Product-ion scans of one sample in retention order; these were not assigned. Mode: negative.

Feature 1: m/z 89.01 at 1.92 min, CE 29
#Mass	I
58.92	0.1
88.79	100.0

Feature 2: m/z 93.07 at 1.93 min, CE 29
#Mass	I
91.86	10.1
92.83	100.0

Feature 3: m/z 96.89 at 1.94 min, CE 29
#Mass	I
52.64	2.1
96.69	100.0

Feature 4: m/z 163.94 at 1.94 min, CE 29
#Mass	I
146.93	100.0
163.89	97.5

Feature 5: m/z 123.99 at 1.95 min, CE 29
#Mass	I
61.62	100.0
79.60	77.3
104.77	5.8
123.85	13.7

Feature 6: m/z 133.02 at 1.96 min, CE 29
#Mass	I
114.76	1.5
132.84	100.0

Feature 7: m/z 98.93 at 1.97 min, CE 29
#Mass	I
54.77	5.4
98.85	100.0

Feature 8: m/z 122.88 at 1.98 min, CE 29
#Mass	I
58.74	4.2
59.83	3.6
77.70	9.1
102.88	1.2
103.94	6.2
105.03	5.2
108.97	1.9
122.90	100.0

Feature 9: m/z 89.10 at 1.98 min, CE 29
#Mass	I
58.06	0.1
58.89	0.1
70.91	0.2
88.72	100.0

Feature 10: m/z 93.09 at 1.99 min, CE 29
#Mass	I
91.88	7.3
92.81	100.0

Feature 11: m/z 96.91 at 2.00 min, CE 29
#Mass	I
52.78	2.5
96.73	100.0

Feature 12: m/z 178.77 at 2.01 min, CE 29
#Mass	I
86.86	6.7
88.84	26.1
100.86	6.0
106.70	3.8
112.86	5.1
116.78	5.2
118.66	24.2
130.84	12.5
132.78	10.3
134.78	100.0
140.89	4.4
142.84	50.5
148.92	10.5
149.97	3.5
158.81	4.1
160.76	98.3
178.83	4.2

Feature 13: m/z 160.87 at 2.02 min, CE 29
#Mass	I
58.80	3.2
72.88	8.1
88.88	4.8
96.84	5.1
100.83	15.3
112.88	6.9
116.70	100.0
129.98	5.5
130.97	22.7
132.27	4.7
132.89	17.0
142.84	6.4
160.93	13.2

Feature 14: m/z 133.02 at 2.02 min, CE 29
#Mass	I
114.96	1.3
132.84	100.0

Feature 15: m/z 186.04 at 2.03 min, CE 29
#Mass	I
124.89	100.0
125.96	8.6
140.99	4.9
167.05	8.7
167.94	3.6
169.10	4.0
186.13	9.6

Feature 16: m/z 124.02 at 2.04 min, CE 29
#Mass	I
61.81	100.0
79.64	90.7
105.00	8.1
123.89	19.5

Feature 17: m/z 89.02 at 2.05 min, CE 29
#Mass	I
87.98	19.6
88.80	100.0

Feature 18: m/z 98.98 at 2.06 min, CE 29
#Mass	I
54.73	5.2
98.66	100.0

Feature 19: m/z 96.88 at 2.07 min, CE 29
#Mass	I
52.66	2.1
96.80	100.0

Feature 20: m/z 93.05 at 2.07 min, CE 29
#Mass	I
91.75	12.2
92.89	100.0

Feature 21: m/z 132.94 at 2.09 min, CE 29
#Mass	I
114.91	1.3
132.96	100.0

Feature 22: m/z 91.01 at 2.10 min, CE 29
#Mass	I
89.91	15.6
90.77	100.0

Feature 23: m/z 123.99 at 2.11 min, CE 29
#Mass	I
61.69	100.0
79.50	77.9
103.86	3.6
104.75	6.8
123.74	15.8

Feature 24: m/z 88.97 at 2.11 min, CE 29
#Mass	I
60.08	0.1
75.90	0.1
88.68	100.0

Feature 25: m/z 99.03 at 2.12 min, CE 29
#Mass	I
54.62	4.9
98.77	100.0

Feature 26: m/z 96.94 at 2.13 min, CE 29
#Mass	I
52.69	2.3
96.66	100.0

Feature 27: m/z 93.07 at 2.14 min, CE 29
#Mass	I
91.86	7.5
92.84	100.0

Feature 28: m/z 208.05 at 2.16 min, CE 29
#Mass	I
118.99	4.4
119.91	19.9
121.01	10.1
144.84	3.6
145.95	7.7
163.97	100.0
164.96	4.2
188.99	3.3
189.93	7.0

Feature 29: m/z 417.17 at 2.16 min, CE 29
#Mass	I
208.04	100.0

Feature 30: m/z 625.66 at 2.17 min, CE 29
#Mass	I
207.86	3.6
414.13	13.6
415.19	100.0
416.23	30.4
417.08	3.2
606.46	5.5

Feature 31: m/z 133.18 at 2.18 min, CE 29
#Mass	I
114.89	1.9
132.95	100.0

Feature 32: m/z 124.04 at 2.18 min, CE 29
#Mass	I
61.69	100.0
79.64	82.6
91.80	3.5
103.80	3.3
104.85	12.9
123.86	18.5

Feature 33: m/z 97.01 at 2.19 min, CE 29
#Mass	I
52.76	2.0
96.63	100.0

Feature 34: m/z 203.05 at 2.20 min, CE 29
#Mass	I
115.93	31.3
141.92	11.5
158.97	100.0
160.04	8.7
173.05	3.5
185.97	9.5

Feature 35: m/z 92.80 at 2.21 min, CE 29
#Mass	I
72.96	0.2
73.94	0.7
92.80	100.0

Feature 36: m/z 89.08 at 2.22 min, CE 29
#Mass	I
87.80	11.9
88.77	100.0

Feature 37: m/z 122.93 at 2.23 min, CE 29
#Mass	I
58.63	3.6
59.83	5.0
77.86	8.4
79.90	0.9
91.02	1.3
94.00	3.3
94.82	2.9
103.78	3.0
104.87	7.6
107.88	1.4
122.90	100.0

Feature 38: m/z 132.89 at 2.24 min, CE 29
#Mass	I
60.00	0.1
70.90	0.1
86.94	0.2
88.03	0.2
88.98	0.3
101.06	0.3
101.93	0.1
104.13	0.1
105.05	0.1
114.85	1.6
132.80	100.0

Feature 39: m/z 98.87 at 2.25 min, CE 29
#Mass	I
54.72	3.6
98.70	100.0

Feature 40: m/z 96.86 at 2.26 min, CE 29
#Mass	I
52.65	2.4
96.71	100.0

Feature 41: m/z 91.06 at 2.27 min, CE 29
#Mass	I
76.93	0.1
90.72	100.0

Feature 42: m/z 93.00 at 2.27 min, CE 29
#Mass	I
90.99	0.5
92.72	100.0

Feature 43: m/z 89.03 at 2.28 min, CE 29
#Mass	I
87.97	20.3
88.85	100.0

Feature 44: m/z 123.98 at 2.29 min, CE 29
#Mass	I
61.80	100.0
79.16	12.5
79.79	61.4
104.92	6.5
123.84	15.2

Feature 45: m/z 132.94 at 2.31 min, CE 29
#Mass	I
114.91	1.3
132.88	100.0

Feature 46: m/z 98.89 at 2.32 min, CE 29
#Mass	I
54.79	3.3
98.83	100.0

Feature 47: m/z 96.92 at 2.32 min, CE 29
#Mass	I
52.77	1.9
96.72	100.0

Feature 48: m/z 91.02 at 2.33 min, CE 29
#Mass	I
70.92	0.5
90.75	100.0

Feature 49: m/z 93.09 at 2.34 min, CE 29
#Mass	I
73.90	0.2
92.71	100.0

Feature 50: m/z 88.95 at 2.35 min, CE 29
#Mass	I
75.89	0.1
88.68	100.0

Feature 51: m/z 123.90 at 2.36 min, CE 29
#Mass	I
61.69	100.0
78.99	10.7
79.69	64.0
103.72	3.1
104.88	6.6
123.81	19.0

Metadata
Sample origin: Nicotiana tabacum
Material: leaf
Method: LC-MS negative ion mode, Thermo LTQ
Strain: White Burley
Title: M-CMV infected Nicotiana tabacum
